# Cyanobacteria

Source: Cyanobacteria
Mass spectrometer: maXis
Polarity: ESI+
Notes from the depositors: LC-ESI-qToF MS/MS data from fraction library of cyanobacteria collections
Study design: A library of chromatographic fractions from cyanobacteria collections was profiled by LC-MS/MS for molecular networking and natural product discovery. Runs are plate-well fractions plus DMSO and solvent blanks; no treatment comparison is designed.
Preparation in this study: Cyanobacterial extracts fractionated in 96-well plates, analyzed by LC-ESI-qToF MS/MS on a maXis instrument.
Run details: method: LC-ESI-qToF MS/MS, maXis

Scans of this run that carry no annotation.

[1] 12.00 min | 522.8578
520.5851, 43; 519.5585, 50; 519.5085, 39; 486.3983, 36; 465.2451, 38; 455.8171, 39; 452.8864, 44; 437.4988, 36; 430.9204, 35; 388.8529, 43; 340.3517, 60; 320.8570, 34; 312.3507, 32; 312.3193, 33; 298.3430, 32; 284.2877, 54; 282.3110, 100; 272.3286, 46; 270.3106, 69; 268.3024, 37; 267.2694, 32; 254.2734, 38; 242.2822, 40; 237.2388, 33; 228.2329, 51; 226.9523, 53; 160.9744, 39; 158.9625, 45

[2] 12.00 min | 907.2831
905.5557, 12; 904.5575, 10; 903.5618, 7; 864.9946, 7; 838.8482, 14; 770.8510, 13; 702.8571, 14; 635.8748, 6; 634.8715, 24; 634.4641, 6; 625.2742, 8; 608.2880, 6; 592.8400, 7; 582.2884, 6; 581.2738, 21; 566.8815, 18; 498.9016, 14; 451.9088, 6; 430.9134, 21; 419.0499, 7; 401.2361, 6; 380.8018, 6; 363.9205, 7; 362.9256, 16; 300.8329, 6; 294.9346, 20; 226.9491, 100; 158.9623, 15

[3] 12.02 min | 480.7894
479.2547, 78; 478.9765, 48; 478.7458, 48; 478.3889, 42; 471.0061, 58; 466.8654, 55; 465.7526, 56; 435.3688, 44; 425.7738, 49; 411.2588, 70; 400.2610, 48; 352.7986, 51; 344.9200, 47; 340.3090, 42; 334.2904, 52; 318.1697, 52; 315.0859, 49; 311.0864, 48; 311.0057, 47; 284.8186, 63; 277.1707, 49; 256.2927, 100; 244.2627, 53; 243.9393, 43; 227.9509, 50; 226.9514, 64; 224.0563, 47; 151.9339, 73

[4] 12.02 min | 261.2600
259.2787, 51; 259.1349, 92; 258.1307, 71; 178.9900, 82; 162.9727, 100; 131.9621, 73

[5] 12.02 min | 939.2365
873.8437, 7; 867.5556, 8; 839.3298, 8; 770.8495, 16; 729.6424, 9; 677.9006, 8; 669.0399, 8; 666.8235, 9; 647.5531, 8; 647.4822, 9; 634.8778, 15; 611.2287, 11; 604.5646, 8; 601.5059, 10; 599.4483, 8; 566.8815, 17; 555.2516, 9; 466.8912, 8; 431.9084, 8; 430.9107, 17; 371.1613, 8; 369.2241, 8; 362.9215, 31; 296.9876, 9; 228.9554, 9; 226.9488, 100; 200.8659, 9; 175.9471, 10

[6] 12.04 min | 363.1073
361.2338, 5; 361.2029, 5; 361.1458, 5; 361.1140, 3; 305.3332, 3; 301.1563, 3; 297.2379, 3; 296.9910, 3; 295.1525, 4; 294.9446, 3; 286.3047, 3; 263.1224, 4; 246.9256, 4; 228.9572, 4; 227.9462, 3; 226.9488, 100; 224.9298, 3; 197.0155, 4; 176.9726, 3; 174.0151, 3; 158.9638, 47; 90.9736, 4

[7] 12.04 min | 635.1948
633.4172, 17; 632.5251, 7; 626.9300, 6; 620.6714, 6; 618.9989, 6; 606.5770, 6; 567.8832, 6; 566.9027, 7; 502.9274, 7; 500.9081, 10; 498.9030, 13; 460.3278, 6; 454.1754, 6; 432.9269, 7; 431.9245, 7; 430.9129, 100; 372.1470, 6; 366.9070, 9; 364.9275, 12; 363.9316, 10; 362.9256, 62; 303.1433, 6; 302.0876, 6; 296.3330, 9; 294.9357, 8; 282.3056, 7; 226.9490, 69; 158.9620, 65

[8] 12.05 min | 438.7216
436.1523, 53; 399.2028, 53; 389.8600, 49; 373.2418, 72; 372.3044, 47; 372.1585, 47; 371.1673, 100; 324.8089, 51; 323.0792, 51; 314.9870, 61; 282.3090, 55; 251.1015, 62; 226.9525, 54; 214.2482, 51

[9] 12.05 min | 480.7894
479.2857, 92; 478.5760, 69; 474.6751, 63; 442.3799, 58; 441.2936, 100; 436.4821, 61; 422.4628, 56; 399.2505, 68; 366.3279, 71; 324.3680, 81; 315.1000, 56; 270.2808, 61; 258.2810, 82; 256.2587, 68; 253.1773, 69; 242.9304, 79; 242.2796, 85; 240.2737, 82; 226.9486, 56; 216.9214, 71; 214.1579, 76; 204.1078, 63; 95.0808, 65

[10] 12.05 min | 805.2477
803.6755, 11; 735.5880, 7; 702.8550, 10; 701.8036, 9; 643.1100, 10; 634.8810, 24; 633.7739, 7; 629.4883, 8; 566.8928, 26; 537.9470, 8; 537.8962, 8; 499.9084, 11; 498.9042, 17; 495.5767, 10; 472.3154, 7; 431.3427, 7; 430.9106, 40; 362.9261, 30; 304.9023, 8; 294.9337, 11; 281.1688, 8; 277.2237, 9; 226.9496, 100; 223.0924, 8; 219.2073, 9; 201.1847, 10; 158.9684, 17; 146.1168, 14

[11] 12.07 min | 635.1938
633.5359, 8; 633.4146, 16; 632.6337, 8; 632.4510, 11; 606.7037, 8; 558.2599, 8; 499.9018, 8; 498.9023, 25; 496.5303, 9; 492.5568, 9; 483.5239, 8; 482.5231, 13; 469.9262, 8; 466.8430, 12; 432.9319, 11; 431.9169, 11; 430.9105, 71; 421.2850, 8; 421.2278, 9; 363.9337, 20; 362.9883, 8; 362.9247, 72; 304.1413, 8; 294.9385, 14; 250.2505, 10; 227.9547, 14; 226.9503, 100; 158.9632, 53

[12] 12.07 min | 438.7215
436.2278, 33; 399.2020, 41; 379.0837, 38; 372.1540, 36; 371.1594, 100; 357.3722, 34; 354.3282, 35; 322.8712, 30; 301.2093, 31; 301.1782, 29; 301.0056, 43; 242.9206, 33; 241.2612, 29; 226.9508, 38; 215.2544, 28; 192.2076, 40; 118.0391, 31

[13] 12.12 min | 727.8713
725.7597, 9; 725.5181, 13; 725.3631, 9; 725.1863, 10; 688.4464, 8; 686.4373, 61; 685.4338, 100; 657.8246, 8; 647.2273, 9; 592.8007, 9; 499.9231, 8; 456.8326, 11; 447.9105, 8; 442.8978, 9; 431.9451, 8; 430.9098, 9; 414.3341, 15; 320.8576, 8; 311.2962, 8; 309.1899, 8; 303.2083, 9; 268.9634, 8; 265.1655, 10; 226.9508, 31; 202.0572, 9; 200.9443, 10; 158.9601, 8; 90.9758, 11

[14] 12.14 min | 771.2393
767.6589, 6; 767.5019, 6; 721.6748, 6; 702.8649, 8; 635.8672, 8; 634.8733, 21; 634.6797, 6; 604.5574, 6; 566.8856, 16; 498.8999, 47; 430.9123, 48; 371.1560, 7; 363.9654, 7; 363.9323, 6; 362.9246, 34; 301.2018, 6; 294.9361, 10; 265.9597, 9; 234.0192, 6; 229.1894, 8; 228.9553, 7; 227.9489, 6; 226.9490, 100; 225.0245, 8; 200.9611, 8; 158.9633, 26; 156.0766, 7; 90.9738, 13

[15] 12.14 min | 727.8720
725.0248, 8; 699.4837, 9; 687.4395, 12; 686.4351, 48; 685.5392, 9; 685.4326, 100; 679.3235, 7; 679.0642, 7; 657.3625, 13; 620.8049, 9; 570.8533, 7; 556.8589, 10; 550.9164, 7; 547.4147, 8; 453.1647, 8; 430.9073, 10; 422.8768, 7; 411.1120, 8; 366.9095, 7; 362.9185, 8; 352.7861, 10; 317.0303, 8; 226.9500, 37; 158.9646, 9; 122.0962, 11; 119.0828, 9; 111.0422, 8; 101.0580, 8

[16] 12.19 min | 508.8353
507.3321, 31; 507.3009, 51; 506.8116, 31; 506.5352, 64; 506.3369, 24; 505.5303, 27; 492.4750, 24; 447.8236, 21; 439.1491, 36; 438.2248, 21; 435.2143, 26; 404.9192, 24; 397.0264, 21; 375.3159, 23; 375.2157, 28; 371.2717, 23; 371.1635, 51; 368.8182, 38; 357.7559, 25; 306.9271, 23; 304.9781, 27; 285.3286, 27; 270.3162, 44; 261.9162, 26; 261.0796, 31; 226.9500, 100; 189.1770, 27; 90.9702, 26

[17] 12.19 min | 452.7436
450.3674, 50; 450.3113, 73; 450.2438, 84; 449.1467, 65; 385.2254, 60; 385.1786, 69; 382.9948, 60; 362.9346, 100; 317.1194, 56; 307.3246, 76; 283.3156, 58; 264.9195, 69; 261.0226, 56; 228.2706, 61; 227.2690, 69; 135.0933, 63

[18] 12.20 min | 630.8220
629.0778, 9; 628.6345, 9; 628.5358, 10; 628.3900, 8; 566.8906, 13; 565.0029, 9; 498.8927, 13; 496.9117, 8; 493.5553, 11; 430.9095, 87; 391.9009, 8; 363.9660, 10; 363.9205, 10; 362.9229, 59; 362.2333, 8; 325.2495, 8; 324.0091, 12; 309.3336, 8; 308.1483, 8; 298.9168, 10; 297.0761, 9; 294.9429, 13; 233.1140, 9; 227.9495, 13; 226.9493, 100; 216.9217, 8; 158.9637, 24; 108.0850, 10

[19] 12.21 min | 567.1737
565.6044, 10; 565.3348, 5; 564.6104, 7; 498.9071, 9; 431.9207, 6; 431.0330, 4; 430.9139, 72; 419.2709, 5; 363.9255, 5; 362.9265, 100; 362.8743, 4; 336.3710, 4; 295.9391, 7; 294.9395, 21; 284.2910, 8; 282.2756, 3; 265.9659, 6; 265.1469, 4; 254.2930, 4; 227.9900, 4; 227.9516, 7; 227.0596, 4; 226.9502, 80; 185.9673, 4; 161.0050, 4; 159.9665, 5; 158.9621, 32; 132.9835, 4

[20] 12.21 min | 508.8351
507.3056, 92; 506.5762, 40; 506.3453, 40; 505.5577, 42; 505.5132, 41; 454.7440, 45; 446.8862, 39; 442.2838, 39; 439.1439, 100; 372.8730, 46; 371.1656, 49; 361.2124, 43; 324.2356, 40; 318.7969, 57; 310.9041, 50; 306.9020, 39; 304.9336, 50; 304.8919, 50; 302.8975, 42; 284.3286, 38; 284.2867, 44; 263.1225, 38; 257.2573, 44; 256.2650, 94; 254.2803, 39; 253.2850, 41; 226.9466, 63; 95.0847, 57

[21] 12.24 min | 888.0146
870.5619, 21; 869.5554, 33; 719.8500, 11; 612.2800, 12; 611.2786, 17; 610.2733, 21; 609.2697, 47; 608.2634, 23; 593.2609, 26; 592.2625, 37; 591.2589, 100; 577.2513, 17; 575.2657, 16; 566.8940, 16; 560.2344, 21; 559.2338, 18; 550.2491, 19; 549.2478, 49; 533.2526, 14; 532.2400, 19; 531.2382, 48; 498.9019, 10; 494.5671, 17; 475.2124, 12; 430.9082, 15; 362.9260, 16; 226.9487, 53; 158.9623, 18

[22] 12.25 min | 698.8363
696.4263, 7; 654.9100, 7; 634.8782, 14; 629.4130, 6; 594.9597, 7; 570.9263, 7; 566.8883, 36; 498.9502, 11; 498.9002, 11; 497.1385, 6; 491.3923, 7; 451.3470, 7; 445.3055, 6; 434.8953, 6; 431.9178, 11; 430.9097, 70; 428.9448, 6; 362.9272, 14; 312.2911, 7; 294.9369, 9; 267.1169, 6; 226.9507, 100; 226.8076, 8; 205.2320, 7; 204.1304, 7; 174.9480, 6; 158.9632, 23; 71.9121, 7

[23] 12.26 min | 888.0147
884.7374, 6; 870.5618, 9; 869.5613, 15; 610.2695, 19; 609.2668, 71; 608.2580, 23; 607.2554, 8; 593.2618, 15; 592.2617, 43; 591.2565, 100; 590.2443, 6; 560.2304, 9; 559.2321, 16; 558.2235, 6; 551.2600, 8; 550.2427, 11; 549.2502, 33; 548.2443, 15; 537.2445, 6; 532.2434, 9; 531.2377, 28; 521.2354, 8; 515.2402, 9; 503.2420, 7; 496.5877, 6; 430.9042, 15; 226.9500, 32; 158.9635, 8

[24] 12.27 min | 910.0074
770.8439, 19; 702.8587, 27; 635.8893, 13; 634.8749, 30; 632.2521, 24; 631.2494, 79; 614.2309, 27; 613.2440, 42; 588.2645, 19; 587.2612, 17; 583.2226, 10; 582.2250, 23; 581.2170, 33; 572.2348, 14; 569.2506, 9; 566.8829, 19; 556.2350, 10; 555.2371, 30; 539.2369, 11; 538.2361, 15; 537.2264, 52; 498.9083, 16; 495.5766, 10; 494.5624, 14; 430.9136, 27; 362.9204, 26; 226.9496, 100; 158.9630, 22

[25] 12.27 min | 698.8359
696.7266, 4; 695.9946, 5; 634.8764, 8; 630.3607, 4; 566.9766, 6; 566.8928, 28; 499.9129, 4; 498.9005, 25; 431.9204, 5; 430.9106, 46; 426.0108, 4; 404.9190, 5; 402.1571, 5; 401.6505, 5; 398.2443, 5; 362.9239, 13; 328.9487, 4; 311.2881, 7; 294.9384, 9; 292.9544, 4; 265.9632, 4; 232.9219, 4; 227.9503, 8; 226.9492, 100; 171.1421, 5; 158.9606, 11; 156.9754, 5; 152.0758, 5

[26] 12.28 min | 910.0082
907.7177, 14; 770.8520, 35; 702.8651, 26; 635.8807, 20; 634.8732, 37; 633.2482, 19; 632.2576, 41; 631.2518, 81; 614.2415, 34; 613.2307, 24; 599.2253, 21; 587.2651, 40; 582.2180, 22; 581.2119, 48; 572.2342, 17; 566.8887, 39; 557.2380, 16; 556.2415, 17; 555.2328, 56; 538.2286, 28; 537.2261, 49; 498.9008, 20; 430.9103, 23; 363.9273, 16; 362.9244, 50; 294.9392, 17; 226.9490, 100; 158.9629, 19

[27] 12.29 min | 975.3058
949.9534, 8; 909.5463, 11; 906.8184, 16; 864.2341, 9; 839.8386, 12; 838.8511, 19; 770.8562, 17; 770.7803, 8; 704.8643, 8; 702.8693, 20; 634.8691, 17; 632.2558, 9; 566.8849, 14; 534.4857, 8; 494.5709, 10; 430.9115, 27; 367.1845, 8; 362.9246, 75; 347.0400, 9; 341.2119, 8; 336.9247, 9; 324.2276, 8; 294.9324, 16; 242.9268, 9; 228.9519, 8; 227.9565, 8; 226.9506, 100; 158.9653, 9

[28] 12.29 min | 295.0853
293.2373, 9; 293.1320, 6; 228.9549, 15; 227.9565, 8; 226.9489, 46; 200.9924, 9; 189.0429, 7; 185.0455, 9; 160.1318, 12; 158.9625, 100; 142.1179, 9

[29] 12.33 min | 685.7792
683.4319, 96; 646.7679, 16; 619.5233, 20; 614.3685, 19; 605.4498, 19; 566.9064, 23; 551.8757, 21; 524.9656, 20; 523.6261, 17; 503.2662, 16; 498.8996, 22; 495.5767, 19; 494.5819, 17; 465.2370, 16; 447.9236, 17; 430.9077, 24; 362.9239, 47; 361.2195, 17; 332.1472, 18; 296.9530, 17; 267.9728, 17; 267.0160, 16; 243.9453, 19; 227.9567, 21; 226.9499, 100; 200.9531, 21; 200.1219, 18; 158.9611, 18

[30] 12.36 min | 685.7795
683.5648, 19; 683.4343, 83; 644.3345, 15; 620.4312, 17; 619.4077, 15; 614.4951, 16; 604.9343, 16; 572.5798, 16; 553.0013, 17; 551.9818, 17; 550.9491, 15; 465.2186, 16; 414.8604, 16; 362.9829, 18; 362.9268, 27; 344.1395, 21; 294.9429, 19; 275.1131, 16; 267.8353, 23; 265.9563, 15; 242.9251, 17; 226.9511, 100; 223.0856, 18; 200.9498, 16; 173.1494, 18; 158.9613, 22; 128.9572, 18; 108.0828, 16

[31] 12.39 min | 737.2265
735.4913, 26; 734.5210, 12; 733.5262, 21; 702.7659, 12; 651.9327, 9; 634.8671, 9; 605.8919, 10; 566.8911, 30; 498.8987, 19; 494.5602, 12; 478.3652, 9; 430.9073, 38; 421.2801, 8; 401.9331, 8; 400.9484, 12; 396.7997, 8; 362.9206, 27; 361.8995, 9; 333.9872, 10; 301.2053, 9; 292.9677, 9; 278.2075, 8; 278.1411, 9; 247.0560, 8; 243.1559, 9; 226.9807, 8; 226.9482, 100; 158.9617, 18

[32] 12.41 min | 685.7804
683.4329, 100

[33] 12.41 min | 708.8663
707.1220, 8; 705.5109, 11; 705.4698, 12; 699.1265, 6; 666.4615, 7; 665.4543, 12; 664.4524, 49; 663.4529, 78; 642.4575, 6; 608.3898, 16; 607.3888, 26; 553.3392, 8; 552.3293, 17; 551.3299, 39; 533.5611, 7; 508.1649, 7; 497.2733, 18; 496.2673, 39; 495.2644, 100; 440.2037, 15; 439.2001, 21; 430.9186, 10; 363.1690, 10; 342.2599, 6; 305.1864, 6; 226.9523, 22; 158.9624, 7; 135.0007, 6

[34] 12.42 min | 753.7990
751.4064, 11; 751.2645, 7; 739.9799, 8; 720.8365, 7; 713.3935, 7; 712.3842, 15; 711.3773, 22; 710.3839, 12; 709.3785, 13; 693.0056, 7; 687.4369, 21; 686.5622, 7; 686.4376, 44; 685.4346, 100; 655.3212, 7; 557.3567, 7; 478.1656, 8; 461.3645, 7; 447.9706, 8; 430.9111, 7; 362.9259, 12; 326.8985, 7; 317.2113, 7; 280.9958, 7; 244.9186, 7; 226.9495, 10; 158.9585, 7; 94.0724, 8

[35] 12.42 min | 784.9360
783.1343, 6; 782.8058, 8; 782.6015, 9; 687.4406, 13; 686.4472, 13; 685.4308, 51; 651.8705, 8; 583.8746, 11; 582.8583, 6; 495.2668, 15; 483.8385, 6; 452.3104, 6; 430.8995, 13; 320.8683, 7; 265.9566, 6; 249.1090, 6; 226.9484, 23; 226.8611, 6; 158.9633, 10; 126.1037, 7; 125.1024, 6; 124.0841, 23; 123.0929, 17; 122.0945, 100; 107.0696, 12; 99.9192, 8; 92.0551, 6; 46.9228, 7

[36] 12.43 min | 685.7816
685.4377, 100

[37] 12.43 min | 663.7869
620.0329, 14; 608.3912, 24; 607.3923, 41; 566.8875, 25; 554.3460, 13; 551.3380, 30; 529.0624, 15; 496.2673, 29; 495.3163, 16; 495.2666, 100; 441.9775, 15; 440.2021, 50; 439.1989, 73; 430.9181, 33; 383.1432, 27; 367.9933, 14; 362.9268, 32; 349.7773, 14; 327.0787, 17; 307.1084, 16; 293.0704, 13; 268.9604, 15; 252.8689, 14; 227.9595, 14; 226.9527, 78; 216.9180, 19; 200.9530, 13; 158.9626, 25

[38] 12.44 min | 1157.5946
1077.2770, 3; 958.6819, 4; 825.8363, 3; 685.4297, 6; 634.8803, 3; 499.9057, 4; 498.8938, 4; 496.5691, 13; 495.5688, 37; 494.5648, 100; 491.5373, 3; 465.0606, 3; 430.9866, 3; 362.9250, 5; 294.9230, 3; 226.9481, 17; 158.9618, 5; 133.1622, 4

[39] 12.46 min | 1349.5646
1347.8914, 14; 1075.6942, 4; 1015.7938, 4; 970.7527, 4; 770.8568, 5; 742.8746, 3; 703.4456, 3; 687.4391, 13; 686.5585, 4; 686.4379, 63; 685.4363, 100; 498.8978, 5; 430.9164, 4; 367.2041, 4; 226.9510, 8

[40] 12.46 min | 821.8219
785.5433, 6; 752.7175, 5; 727.4538, 5; 687.4430, 14; 686.4371, 51; 685.4364, 100; 668.8850, 4; 634.8710, 5; 550.8667, 5; 549.2474, 5; 515.8875, 5; 489.3347, 4; 430.9166, 8; 373.1455, 5; 362.9187, 9; 301.1786, 6; 294.9370, 6; 164.1387, 4; 162.1303, 6; 161.1068, 5; 160.1098, 6; 158.9604, 5; 158.1145, 5; 158.0945, 5; 156.1342, 8; 155.0149, 5; 154.1540, 5; 135.0518, 4

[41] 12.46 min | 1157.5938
982.9166, 4; 498.9038, 9; 496.5692, 14; 495.5669, 56; 494.5647, 100; 492.4603, 4; 430.9183, 4; 226.9518, 16; 158.9619, 6

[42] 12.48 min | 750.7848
748.8612, 4; 748.5085, 4; 746.8464, 7; 724.1266, 4; 721.0298, 4; 713.3765, 8; 712.3854, 22; 711.3777, 40; 710.3868, 32; 709.3799, 82; 696.3462, 4; 693.3457, 6; 693.2384, 4; 687.4489, 11; 686.4362, 48; 685.4362, 100; 678.6146, 4; 655.3137, 4; 601.1683, 4; 568.8786, 4; 554.8289, 4; 499.8925, 5; 494.5728, 5; 448.7254, 4; 419.8285, 4; 384.6869, 4; 226.9471, 19; 158.9619, 5

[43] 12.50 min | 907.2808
838.8477, 11; 770.8488, 25; 702.8616, 44; 634.8848, 25; 632.2543, 11; 631.2499, 55; 613.2466, 20; 600.2391, 12; 587.2623, 19; 581.2159, 25; 569.2440, 13; 566.8843, 34; 555.2368, 32; 538.2280, 20; 537.2281, 32; 514.2297, 11; 511.2348, 10; 498.8926, 15; 430.9088, 19; 364.9386, 11; 362.9235, 51; 311.2965, 10; 294.9332, 15; 245.1008, 17; 241.1729, 13; 227.9508, 13; 226.9500, 100; 158.9648, 24

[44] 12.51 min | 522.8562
520.5740, 70; 520.4161, 35; 520.1801, 43; 506.4988, 35; 488.8237, 49; 455.1675, 39; 447.3060, 35; 430.9257, 37; 330.8427, 77; 322.3602, 42; 321.7960, 42; 320.9685, 60; 320.8595, 39; 292.9581, 49; 284.2878, 35; 284.2509, 41; 271.3216, 37; 270.3104, 100; 268.2951, 78; 252.8799, 42; 226.9530, 79; 185.8910, 44; 184.8886, 45; 177.0464, 46; 160.9643, 43; 135.0494, 41; 122.0964, 36; 114.0928, 45

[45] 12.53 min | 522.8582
522.8578, 100; 520.8398, 13; 520.7999, 4; 520.6136, 6; 492.7864, 5; 490.5313, 5; 490.1876, 5; 486.0938, 4; 483.2502, 6; 457.0665, 5; 455.5488, 4; 431.1263, 4; 396.2030, 6; 389.0450, 5; 386.4276, 5; 385.3719, 5; 363.1047, 5; 331.0102, 5; 321.0309, 4; 266.2560, 6; 227.0612, 11
